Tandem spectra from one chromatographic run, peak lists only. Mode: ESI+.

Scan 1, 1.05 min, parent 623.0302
289.072 324, 324.125 387, 347.100 350, 352.942 324, 455.986 418, 458.005 350, 477.983 675, 507.179 329, 540.001 497, 623.033 999

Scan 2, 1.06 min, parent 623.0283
120.047 354, 300.071 337, 412.103 371, 417.727 382, 477.985 388, 509.497 394, 525.254 365, 540.009 651, 558.019 405, 623.030 999

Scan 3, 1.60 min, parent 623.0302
129.108 171, 171.125 171, 189.068 184, 226.115 174, 227.082 321, 239.102 184, 464.173 187, 493.186 174, 540.010 374, 623.033 999

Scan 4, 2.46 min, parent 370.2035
120.084 442, 129.102 999, 130.087 302, 147.113 715, 159.112 423, 187.105 315, 199.109 504, 226.154 280, 229.148 241, 244.163 364

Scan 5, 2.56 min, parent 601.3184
129.103 133, 215.138 367, 240.133 423, 243.134 296, 351.168 268, 369.176 999, 370.182 139, 454.267 353, 482.256 340, 601.318 283

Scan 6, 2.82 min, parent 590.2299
110.072 409, 129.100 364, 158.043 319, 201.121 310, 203.069 460, 228.133 380, 229.153 413, 231.061 709, 273.070 999, 474.300 292

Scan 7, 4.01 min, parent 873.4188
256.164 217, 373.238 258, 388.095 235, 473.186 212, 501.181 607, 572.216 999, 573.222 281, 643.255 777, 644.253 367, 756.338 215

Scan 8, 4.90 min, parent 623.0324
120.080 797, 129.138 724, 162.019 614, 300.205 614, 305.279 632, 361.228 623, 455.976 632, 472.186 632, 477.053 632, 623.040 999

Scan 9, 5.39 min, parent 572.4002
101.108 198, 129.101 999, 130.105 150, 186.123 300, 240.234 106, 305.180 210, 306.199 126, 466.345 217, 483.353 205, 572.395 231

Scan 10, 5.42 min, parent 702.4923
184.072 811, 185.072 205, 202.125 75, 215.142 78, 284.203 83, 288.287 999, 289.290 162, 317.946 80, 340.288 80, 367.336 78

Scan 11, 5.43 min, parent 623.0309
141.104 423, 207.116 534, 259.133 472, 288.292 687, 378.251 486, 433.987 444, 437.184 458, 453.973 569, 595.351 493, 623.027 999

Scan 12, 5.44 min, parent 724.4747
93.047 168, 184.072 310, 217.123 147, 243.129 133, 267.106 123, 362.203 125, 437.192 999, 438.197 376, 453.178 127, 487.122 125

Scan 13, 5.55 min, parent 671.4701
129.102 999, 130.105 253, 186.122 950, 186.156 261, 288.293 240, 453.343 516, 548.413 380, 566.424 568, 567.433 237, 671.474 627

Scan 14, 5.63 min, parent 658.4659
129.103 97, 151.175 140, 183.064 105, 215.142 93, 242.296 115, 244.262 999, 244.306 90, 245.265 152, 285.206 93, 437.193 221

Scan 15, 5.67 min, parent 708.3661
184.074 999, 219.133 211, 223.022 486, 268.230 422, 270.141 201, 311.123 242, 324.066 216, 326.064 201, 438.284 196, 439.297 276

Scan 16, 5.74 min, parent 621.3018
129.052 863, 149.132 690, 283.018 908, 320.252 863, 324.191 872, 361.268 999, 365.111 754, 476.762 818, 540.006 936, 541.010 763

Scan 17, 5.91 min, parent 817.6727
104.108 147, 184.072 999, 185.075 92, 198.063 129, 207.995 89, 274.089 118, 366.194 89, 371.173 87, 419.252 106, 518.316 113

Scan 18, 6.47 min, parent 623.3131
167.028 438, 185.046 460, 283.019 999, 341.306 898, 443.250 819, 461.267 993, 477.985 623, 504.368 511, 540.001 830, 623.312 690

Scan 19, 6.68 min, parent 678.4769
121.062 112, 133.086 352, 165.088 116, 177.111 460, 184.073 999, 248.208 121, 291.230 486, 292.231 155, 301.141 121, 536.331 140

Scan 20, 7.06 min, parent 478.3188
109.099 167, 163.162 109, 208.138 100, 210.101 124, 308.332 100, 326.345 177, 337.348 103, 339.212 101, 475.365 103, 478.320 999

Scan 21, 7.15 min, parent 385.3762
101.044 132, 148.109 154, 148.806 139, 150.087 135, 240.267 137, 284.253 179, 324.325 999, 325.325 313, 364.226 146, 367.373 150

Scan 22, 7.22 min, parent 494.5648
131.083 67, 173.018 116, 250.260 84, 287.318 89, 320.331 160, 321.333 119, 338.337 151, 368.274 85, 415.229 74, 494.563 999

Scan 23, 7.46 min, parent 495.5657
137.078 85, 270.314 144, 322.347 999, 323.345 323, 340.352 102, 341.359 88, 355.268 83, 420.321 83, 493.720 82, 495.566 616

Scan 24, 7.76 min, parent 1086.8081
184.071 199, 225.112 119, 366.141 139, 657.250 121, 756.551 149, 757.498 149, 770.613 125, 782.564 999, 783.570 536, 784.579 326

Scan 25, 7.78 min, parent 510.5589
103.918 128, 124.081 114, 134.106 114, 144.063 145, 182.077 159, 254.279 249, 282.299 124, 492.577 128, 508.583 120, 510.560 999

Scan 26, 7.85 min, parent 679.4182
129.102 73, 184.072 999, 185.074 166, 270.280 79, 311.149 79, 313.275 99, 365.299 120, 377.269 80, 537.552 80, 679.417 249

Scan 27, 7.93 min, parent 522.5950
123.131 164, 155.008 235, 177.105 136, 236.154 134, 249.999 142, 308.332 136, 348.362 231, 349.367 276, 519.588 170, 522.596 999

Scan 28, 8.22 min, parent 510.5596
124.085 74, 230.174 74, 254.279 94, 258.277 171, 282.312 76, 286.308 142, 298.324 78, 492.547 219, 508.593 111, 510.559 999

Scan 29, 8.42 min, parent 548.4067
123.117 153, 255.997 155, 257.268 161, 376.389 999, 377.401 188, 394.403 429, 395.407 190, 474.373 251, 475.368 202, 548.411 345

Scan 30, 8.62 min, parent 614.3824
138.054 933, 144.063 171, 168.065 999, 186.077 282, 204.088 428, 205.088 169, 265.270 138, 366.140 331, 367.142 223, 520.505 399

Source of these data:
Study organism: Pseudomonas aeruginosa group
MS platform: maXis
Run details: health: cystic fibrosis; material: sputum (uncultured)
Dataset: WinCF pH Experiments
MassIVE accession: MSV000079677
